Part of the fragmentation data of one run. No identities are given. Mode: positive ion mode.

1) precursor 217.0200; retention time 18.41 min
(94.950, 5);(107.017, 3);(111.084, 3);(114.145, 5);(117.050, 5);(129.074, 10);(141.143, 6);(145.038, 3);(147.100, 11);(155.068, 57);(157.085, 84);(158.028, 10);(159.011, 7);(161.099, 10);(173.021, 56);(174.930, 13);(175.938, 100);(185.225, 6);(189.118, 8);(198.235, 3);(199.126, 65);(200.079, 10)

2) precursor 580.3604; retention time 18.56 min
(183.952, 100);(364.330, 3);(439.307, 25);(517.304, 4);(522.346, 3);(535.342, 12);(562.319, 15)

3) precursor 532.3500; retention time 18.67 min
(100.112, 4);(319.110, 3);(375.172, 100);(389.307, 3);(391.312, 12);(431.235, 74);(487.297, 26);(532.350, 4)

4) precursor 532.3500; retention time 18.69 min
(390.316, 4);(391.348, 16);(431.249, 23);(486.692, 6);(487.341, 100);(514.440, 4);(515.495, 3)

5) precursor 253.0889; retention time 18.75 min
(109.112, 3);(137.154, 7);(141.132, 3);(168.989, 7);(175.118, 5);(177.068, 3);(179.111, 5);(193.013, 23);(195.037, 35);(197.137, 11);(207.221, 11);(207.994, 3);(211.046, 59);(217.200, 14);(235.125, 100);(236.069, 4)

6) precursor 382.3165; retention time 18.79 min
(103.072, 100);(161.129, 3);(175.067, 60);(222.246, 4);(319.180, 7);(322.261, 4);(335.322, 3);(337.259, 38);(338.270, 5);(346.416, 10);(347.365, 3);(364.343, 93);(365.287, 18)

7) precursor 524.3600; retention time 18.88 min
(183.998, 29);(184.996, 12);(185.997, 6);(479.306, 3);(504.445, 5);(505.364, 74);(506.366, 100);(507.331, 3)

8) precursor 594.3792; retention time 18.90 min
(183.978, 100);(453.289, 12);(535.317, 17);(536.315, 4);(549.384, 5);(576.328, 11);(577.267, 4)

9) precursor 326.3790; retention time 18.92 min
(99.036, 4);(163.130, 10);(175.079, 6);(183.032, 5);(238.217, 6);(241.280, 4);(250.983, 100);(252.221, 6);(266.108, 9);(267.178, 31);(268.240, 9);(270.220, 5);(281.141, 13);(282.170, 4);(284.269, 19);(285.180, 70);(291.274, 3);(308.245, 44);(309.166, 25)

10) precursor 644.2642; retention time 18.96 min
(225.917, 15);(288.901, 4);(305.802, 5);(503.388, 4);(504.370, 14);(505.341, 3);(542.375, 3);(546.432, 4);(549.295, 3);(581.420, 12);(584.499, 6);(585.408, 29);(586.484, 3);(598.724, 5);(599.476, 4);(600.421, 27);(608.269, 4);(612.475, 3);(626.218, 100);(627.310, 24)

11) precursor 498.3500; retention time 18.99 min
(104.123, 4);(183.984, 12);(185.089, 7);(186.017, 7);(357.358, 6);(399.333, 7);(417.398, 4);(435.326, 24);(437.134, 13);(438.185, 3);(453.330, 19);(478.456, 3);(480.336, 100);(481.340, 12)

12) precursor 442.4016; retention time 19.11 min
(155.093, 1);(172.195, 1);(270.204, 1);(271.175, 1);(281.186, 1);(284.337, 1);(296.240, 4);(310.327, 3);(337.236, 1);(343.207, 1);(361.359, 1);(371.277, 6);(379.211, 7);(382.196, 2);(383.302, 1);(384.277, 1);(397.278, 13);(410.403, 21);(411.440, 4);(424.266, 7);(425.285, 6);(442.396, 100)

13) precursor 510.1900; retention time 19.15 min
(104.107, 15);(151.092, 5);(184.073, 100);(223.064, 14);(265.312, 4);(283.048, 10);(301.054, 9);(357.067, 10);(507.045, 6)

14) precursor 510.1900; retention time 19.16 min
(149.029, 6);(166.959, 6);(184.077, 6);(223.018, 8);(225.040, 7);(297.158, 5);(298.164, 3);(299.069, 13);(371.116, 8);(372.120, 6);(373.085, 32);(447.146, 72);(464.364, 22);(465.134, 100);(492.427, 9);(493.423, 3)

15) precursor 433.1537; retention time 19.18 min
(215.107, 10);(223.043, 7);(245.005, 8);(271.170, 11);(279.088, 31);(321.050, 35);(322.994, 9);(335.169, 100);(345.036, 4);(377.128, 90);(415.322, 6)

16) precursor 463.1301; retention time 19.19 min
(193.085, 4);(197.052, 8);(297.029, 5);(308.280, 4);(347.277, 4);(386.821, 4);(400.437, 5);(403.319, 13);(404.823, 4);(417.336, 4);(418.382, 7);(419.282, 5);(420.359, 12);(427.301, 5);(444.485, 23);(445.297, 28);(446.161, 100);(447.095, 5)

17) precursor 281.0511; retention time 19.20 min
(265.020, 12);(266.999, 2);(281.051, 100)

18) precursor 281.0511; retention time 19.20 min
(109.148, 4);(113.113, 5);(123.142, 4);(147.103, 4);(151.063, 7);(165.179, 5);(169.073, 4);(207.055, 5);(221.179, 7);(235.234, 4);(239.123, 4);(245.263, 25);(246.230, 12);(263.164, 100);(264.286, 26)

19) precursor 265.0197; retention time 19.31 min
(123.077, 5);(131.056, 3);(135.090, 5);(137.153, 6);(163.142, 5);(167.010, 4);(193.182, 4);(195.177, 4);(205.099, 10);(207.178, 4);(209.067, 3);(219.201, 16);(221.100, 4);(223.259, 7);(229.171, 6);(237.131, 5);(246.180, 9);(247.200, 100)

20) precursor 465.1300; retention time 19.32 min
(113.062, 10);(171.040, 15);(172.114, 10);(184.089, 4);(192.218, 3);(194.961, 3);(209.090, 3);(213.070, 16);(213.922, 4);(255.179, 4);(258.928, 100);(283.177, 6);(307.084, 6);(307.947, 4);(333.335, 3);(401.237, 4);(404.711, 3);(405.408, 9);(406.364, 6);(407.337, 9);(409.098, 32);(418.462, 4);(419.347, 8);(420.242, 30);(421.318, 5);(422.196, 4);(429.403, 13);(433.255, 4);(446.372, 22);(447.284, 57);(448.144, 73);(459.373, 7)

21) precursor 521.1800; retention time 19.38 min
(169.211, 6);(184.086, 26);(195.115, 6);(265.144, 5);(281.066, 9);(282.187, 5);(293.253, 6);(297.064, 5);(307.370, 6);(313.353, 38);(314.270, 12);(349.183, 7);(393.340, 5);(408.879, 5);(427.292, 5);(443.280, 5);(445.095, 10);(457.171, 9);(458.484, 8);(459.364, 12);(460.400, 9);(461.319, 11);(463.380, 13);(464.371, 6);(465.203, 5);(475.338, 14);(476.313, 20);(477.254, 8);(485.393, 14);(488.327, 5);(489.436, 11);(502.388, 72);(503.369, 100);(504.259, 20);(505.146, 17);(512.848, 21)

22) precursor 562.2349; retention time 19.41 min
(123.099, 12);(168.138, 7);(222.037, 9);(244.118, 8);(313.210, 33);(324.100, 15);(341.383, 10);(344.364, 8);(364.324, 11);(390.340, 46);(421.392, 78);(432.432, 16);(439.171, 11);(443.176, 12);(449.018, 8);(457.239, 9);(461.330, 12);(462.715, 12);(463.317, 14);(466.220, 9);(470.477, 9);(471.210, 7);(481.493, 9);(485.712, 13);(499.486, 21);(502.042, 27);(503.261, 28);(504.445, 38);(506.304, 9);(517.349, 47);(518.389, 13);(520.252, 7);(526.306, 27);(543.749, 16);(544.462, 100);(545.311, 26)

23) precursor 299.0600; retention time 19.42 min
(199.052, 9);(211.092, 4);(225.146, 9);(239.090, 14);(253.074, 8);(254.193, 5);(257.266, 10);(263.269, 7);(267.126, 10);(267.811, 3);(280.278, 5);(281.206, 36);(282.202, 9);(283.016, 100)

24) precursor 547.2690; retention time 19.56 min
(185.126, 4);(195.063, 5);(285.194, 4);(327.116, 4);(336.319, 4);(362.343, 15);(375.281, 4);(395.378, 4);(405.397, 4);(407.245, 5);(442.375, 8);(443.233, 5);(445.415, 9);(448.244, 6);(459.446, 5);(460.286, 5);(465.193, 7);(466.297, 5);(470.494, 4);(471.338, 4);(483.434, 4);(484.339, 11);(487.285, 6);(488.325, 8);(489.316, 8);(491.311, 13);(501.538, 5);(502.405, 10);(503.443, 7);(505.141, 4);(510.478, 10);(511.607, 5);(528.673, 13);(529.385, 100);(530.445, 49);(538.983, 5)

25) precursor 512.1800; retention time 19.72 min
(149.015, 5);(150.977, 5);(167.036, 3);(184.089, 4);(225.046, 6);(227.184, 3);(299.035, 9);(300.130, 4);(301.070, 6);(373.118, 12);(374.168, 6);(375.122, 27);(448.279, 8);(449.163, 87);(456.212, 5);(465.503, 8);(466.560, 40);(467.194, 100);(493.405, 16);(494.396, 16);(495.476, 11)

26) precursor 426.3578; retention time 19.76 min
(157.017, 3);(181.115, 2);(195.100, 2);(213.130, 3);(227.107, 5);(241.085, 4);(247.232, 10);(255.168, 7);(265.169, 14);(269.157, 11);(283.135, 13);(297.130, 14);(311.175, 12);(325.282, 3);(363.287, 2);(365.900, 2);(367.249, 60);(368.204, 4);(381.279, 32);(408.217, 7);(409.310, 5);(426.353, 100)

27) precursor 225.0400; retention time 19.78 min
(123.098, 4);(137.110, 5);(140.902, 7);(151.160, 4);(165.098, 3);(183.133, 13);(189.172, 6);(197.247, 5);(207.180, 49);(207.913, 3);(209.019, 100)

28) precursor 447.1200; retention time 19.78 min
(147.065, 5);(149.024, 4);(149.045, 29);(150.044, 5);(151.042, 12);(167.056, 6);(191.111, 3);(225.043, 4);(227.041, 4);(302.788, 3);(341.018, 13);(342.018, 9);(343.016, 66);(359.029, 16);(360.029, 15);(361.026, 100);(429.083, 3);(431.087, 10)

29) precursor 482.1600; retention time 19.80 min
(104.107, 100);(105.110, 11);(133.086, 4);(181.027, 8);(184.073, 18);(240.099, 11);(241.103, 6)

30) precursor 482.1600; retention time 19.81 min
(104.073, 26);(180.925, 9);(183.961, 3);(240.180, 8);(241.213, 6);(341.404, 8);(419.315, 16);(422.290, 6);(437.390, 20);(464.268, 59);(465.429, 100)

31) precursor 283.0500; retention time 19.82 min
(123.103, 5);(151.166, 3);(157.099, 3);(165.174, 3);(195.054, 3);(199.045, 4);(209.111, 3);(211.152, 4);(213.225, 4);(223.176, 6);(225.157, 5);(226.981, 5);(237.192, 4);(238.188, 3);(241.186, 4);(247.242, 24);(252.266, 4);(264.214, 12);(265.167, 100);(266.092, 10);(266.993, 20)

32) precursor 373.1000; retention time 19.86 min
(196.039, 3);(197.041, 4);(268.996, 11);(283.263, 100);(284.267, 24);(285.010, 15);(286.010, 8);(287.007, 63);(301.058, 3);(341.037, 3);(357.068, 43)

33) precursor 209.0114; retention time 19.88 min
(95.085, 64);(97.065, 46);(107.086, 35);(109.101, 44);(111.081, 37);(113.096, 64);(121.102, 42);(127.086, 29);(130.948, 40);(135.080, 48);(135.116, 89);(139.113, 43);(145.102, 32);(149.096, 85);(149.133, 100);(150.027, 32);(151.075, 33);(153.091, 49);(153.127, 44);(157.181, 34);(163.113, 84);(163.148, 51);(167.107, 64);(176.923, 31);(190.998, 37);(191.108, 82);(191.144, 79);(191.179, 93);(192.981, 48)

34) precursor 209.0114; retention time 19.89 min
(103.140, 4);(109.127, 5);(121.161, 3);(133.170, 4);(149.102, 21);(149.930, 5);(151.125, 17);(153.148, 10);(163.207, 13);(167.109, 28);(168.135, 4);(181.139, 8);(191.148, 100);(192.213, 6);(193.096, 31)

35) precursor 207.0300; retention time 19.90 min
(109.101, 3);(125.071, 100);(147.117, 3);(161.132, 3);(163.054, 5);(164.930, 9);(189.127, 4);(189.164, 5);(192.980, 3);(207.032, 99)

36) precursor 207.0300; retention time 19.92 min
(83.054, 4);(99.070, 7);(109.116, 14);(125.023, 10);(135.998, 4);(137.075, 5);(145.149, 12);(147.095, 17);(149.136, 8);(151.138, 24);(161.130, 7);(163.180, 3);(165.099, 6);(166.103, 14);(179.054, 5);(180.135, 6);(184.010, 3);(189.133, 100);(189.963, 8);(193.078, 4);(193.905, 8);(204.034, 20)

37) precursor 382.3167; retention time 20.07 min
(100.121, 4);(103.076, 100);(108.882, 4);(143.014, 4);(202.072, 4);(208.906, 5);(217.977, 5);(348.416, 4);(364.326, 10)

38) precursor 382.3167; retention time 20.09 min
(103.052, 100);(175.112, 50);(319.393, 6);(322.343, 6);(337.301, 21);(347.333, 4);(364.285, 52);(365.285, 11)

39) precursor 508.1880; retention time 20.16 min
(149.005, 10);(166.933, 9);(223.019, 16);(297.036, 20);(367.320, 3);(371.103, 47);(421.410, 6);(445.145, 82);(462.505, 25);(463.159, 100);(489.471, 4);(490.507, 6)

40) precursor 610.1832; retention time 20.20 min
(149.045, 20);(167.055, 4);(184.073, 13);(221.084, 32);(225.042, 3);(239.095, 14);(266.999, 7);(281.051, 18);(285.010, 38);(299.062, 21);(344.978, 5);(355.070, 100);(400.985, 13);(415.037, 8);(418.995, 7);(425.326, 7)

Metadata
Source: Mus musculus
Mass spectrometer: LTQ Orbitrap Velos
Sample: material: lung; time: 4 days; method: lipidomics LC-MS/MS positive mode, LTQ Orbitrap Velos
Study: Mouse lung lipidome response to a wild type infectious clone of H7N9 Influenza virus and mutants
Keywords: omics, lipidomics, H7N9
Repository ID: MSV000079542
